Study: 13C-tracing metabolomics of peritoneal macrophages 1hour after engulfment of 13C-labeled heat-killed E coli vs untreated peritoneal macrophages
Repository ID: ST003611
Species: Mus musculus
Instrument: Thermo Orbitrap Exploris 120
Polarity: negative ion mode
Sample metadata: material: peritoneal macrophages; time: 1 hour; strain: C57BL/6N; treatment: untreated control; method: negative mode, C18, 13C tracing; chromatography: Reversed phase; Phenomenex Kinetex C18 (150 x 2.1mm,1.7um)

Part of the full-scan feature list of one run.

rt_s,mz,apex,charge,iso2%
141,406.307,1.2e5,-,-
141,551.363,3.3e5,-,-
141,710.477,3.0e5,-,-
141,441.359,2.5e5,-,-
141,229.072,2.1e5,-,-
141,717.527,1.9e5,-,-
141,288.779,1.9e5,-,-
141,465.271,1.5e5,-,-
141,767.542,5.6e5,-,-
141,769.503,4.7e5,1,-
141,689.496,3.7e5,-,-
141,769.538,2.1e5,-,-
141,470.286,2.0e5,-,-
141,133.992,1.7e5,-,-
141,229.145,1.6e5,-,-
141,270.216,1.6e5,-,-
141,864.573,1.3e5,-,-
142,313.275,3.6e5,-,-
142,197.082,1.4e5,-,-
142,728.561,4.4e5,1,-
142,331.140,1.6e5,-,-
142,187.134,1.6e5,-,-
142,367.285,6.7e5,-,-
142,801.539,2.9e5,-,-
142,344.175,2.5e5,-,-
142,538.377,2.0e5,-,-
142,700.500,1.6e5,-,-
142,173.118,1.5e5,-,-
142,744.497,1.5e5,-,-
142,871.549,8.1e5,1,-
142,95.280,3.5e5,-,-
142,538.388,1.6e5,-,-
142,443.259,1.3e5,-,-
143,725.532,2.8e5,-,-
143,536.406,2.5e5,-,-
143,243.087,2.5e5,-,-
143,778.569,2.3e5,-,-
143,807.518,2.2e5,-,-
143,252.073,1.8e5,-,-
143,765.507,1.5e5,-,-
143,824.544,1.3e5,-,-
143,734.507,1.1e5,-,-
143,803.581,6.2e5,-,-
143,756.518,4.6e5,-,-
143,98.171,3.7e5,-,-
143,251.096,2.2e5,-,-
143,775.513,2.2e5,-,-
143,401.141,2.2e5,-,-
143,160.038,2.1e5,-,-
143,842.981,2.1e5,-,-
143,736.492,2.0e5,-,-
143,389.273,2.8e5,-,-
143,687.579,2.4e5,-,-
143,767.522,1.9e5,-,-
143,279.164,1.9e5,-,-
143,128.010,1.1e5,-,-
144,215.056,2.5e5,-,-
144,217.108,2.2e5,-,-
144,501.435,1.7e5,-,-
144,688.492,7.5e5,-,-
144,673.563,6.8e5,1,-
144,607.443,4.2e5,-,-
144,805.502,4.0e5,-,-
144,768.554,3.8e5,1,-
144,313.175,2.6e5,-,-
144,701.476,2.2e5,-,-
144,194.049,2.0e5,-,-
144,725.617,2.0e5,-,-
144,579.357,1.9e5,-,-
144,385.296,1.7e5,-,-
144,713.477,1.6e5,-,-
144,215.129,1.2e5,-,-
144,361.187,7.7e5,-,-
144,301.166,6.5e5,-,-
144,342.178,4.5e5,-,-
144,777.565,4.2e5,-,-
144,754.503,3.3e5,1,-
144,337.143,3.1e5,-,-
144,721.482,1.7e5,-,-
144,752.558,1.6e5,-,-
144,421.299,1.5e5,-,-
144,406.263,1.4e5,-,-
144,227.165,1.3e5,-,-
144,339.207,1.3e5,-,-
145,166.994,7.7e5,-,-
145,425.328,4.2e5,-,-
145,557.333,2.0e5,-,-
145,727.493,1.7e5,-,-
145,702.516,1.6e5,-,-
145,347.171,1.5e5,-,-
145,217.072,2.4e5,-,-
145,333.220,2.3e5,-,-
145,201.113,2.1e5,-,-
145,253.217,1.8e5,-,-
145,794.570,1.7e5,-,-
145,369.265,1.5e5,-,-
145,563.249,1.4e5,-,-
145,331.176,1.2e5,-,-
145,909.550,4.1e5,1,-
145,807.501,3.8e5,1,-
145,371.317,3.7e5,-,-
145,145.051,3.3e5,-,-
145,84.009,2.2e5,-,-
145,155.071,2.2e5,-,-
145,737.536,1.8e5,-,-
145,703.598,1.7e5,-,-
145,443.260,1.6e5,-,-
145,603.448,1.5e5,-,-
145,627.539,3.3e5,-,-
145,397.333,1.5e5,-,-
145,79.957,1.4e5,-,-
146,129.056,8.8e5,-,-
146,231.087,2.5e5,-,-
146,736.528,1.0e5,-,-
146,227.129,1.7e5,-,-
146,243.160,1.6e5,-,-
146,359.171,1.5e5,-,-
146,677.448,1.5e5,-,-
146,487.346,1.5e5,-,-
146,830.593,1.4e5,-,-
146,87.617,1.0e5,-,-
146,83.025,8.9e5,-,-
146,367.269,2.1e5,-,-
146,763.540,1.6e5,-,-
146,201.958,1.5e5,-,-
146,307.200,1.5e5,-,-
146,389.255,1.5e5,-,-
146,381.301,1.2e5,-,-
146,768.528,1.1e5,-,-
147,366.218,4.8e5,-,-
147,777.538,2.6e5,-,-
147,85.725,2.3e5,-,-
147,328.184,1.6e5,-,-
147,329.161,1.6e5,-,-
147,723.497,1.3e5,-,-
147,789.509,6.0e5,-,-
147,601.523,4.6e5,-,-
147,555.481,3.8e5,-,-
147,194.049,2.3e5,-,-
147,257.140,2.0e5,-,-
147,241.145,1.7e5,-,-
147,680.550,1.7e5,-,-
147,249.078,1.4e5,-,-
147,211.134,1.2e5,-,-
147,426.188,3.5e5,-,-
147,325.275,2.2e5,-,-
147,629.497,2.0e5,-,-
147,307.205,2.0e5,-,-
147,242.176,2.0e5,-,-
147,512.290,1.8e5,-,-
147,383.280,1.5e5,-,-
147,793.536,1.1e5,-,-
147,762.507,7.4e5,-,-
147,299.202,4.4e5,-,-
147,873.565,2.4e5,-,-
147,611.329,2.0e5,-,-
147,538.387,1.9e5,-,-
147,449.327,1.5e5,-,-
147,183.012,1.2e5,-,-
147,775.514,1.2e5,-,-
148,401.141,2.7e5,-,-
148,252.073,2.0e5,-,-
148,781.502,1.9e5,-,-
148,501.398,1.9e5,-,-
148,590.267,1.8e5,-,-
148,817.579,1.7e5,-,-
148,227.015,1.7e5,-,-
148,842.591,1.5e5,-,-
148,909.550,1.3e5,-,-
148,847.625,1.3e5,-,-
148,236.092,1.2e5,-,-
148,339.207,1.1e5,-,-
148,393.313,1.6e5,-,-
148,769.558,1.5e5,-,-
148,341.160,1.4e5,-,-
148,807.519,5.4e5,1,-
148,297.280,2.4e5,-,-
148,95.504,1.6e5,-,-
148,389.344,1.6e5,-,-
148,313.239,2.9e5,-,-
148,353.216,2.1e5,-,-
148,143.108,1.3e5,-,-
148,239.093,1.0e5,-,-
149,557.497,4.8e5,-,-
149,849.586,3.3e5,1,-
149,703.599,1.9e5,-,-
149,487.268,1.8e5,-,-
149,381.260,1.7e5,-,-
149,213.113,1.6e5,-,-
149,469.354,1.5e5,-,-
149,411.348,1.5e5,-,-
149,472.258,1.5e5,-,-
149,746.561,1.4e5,-,-
149,313.275,1.3e5,-,-
149,677.449,1.2e5,-,-
149,543.482,8.4e5,-,-
149,284.268,3.7e5,-,-
149,790.511,2.8e5,-,-
149,185.075,1.6e5,-,-
149,648.469,1.4e5,-,-
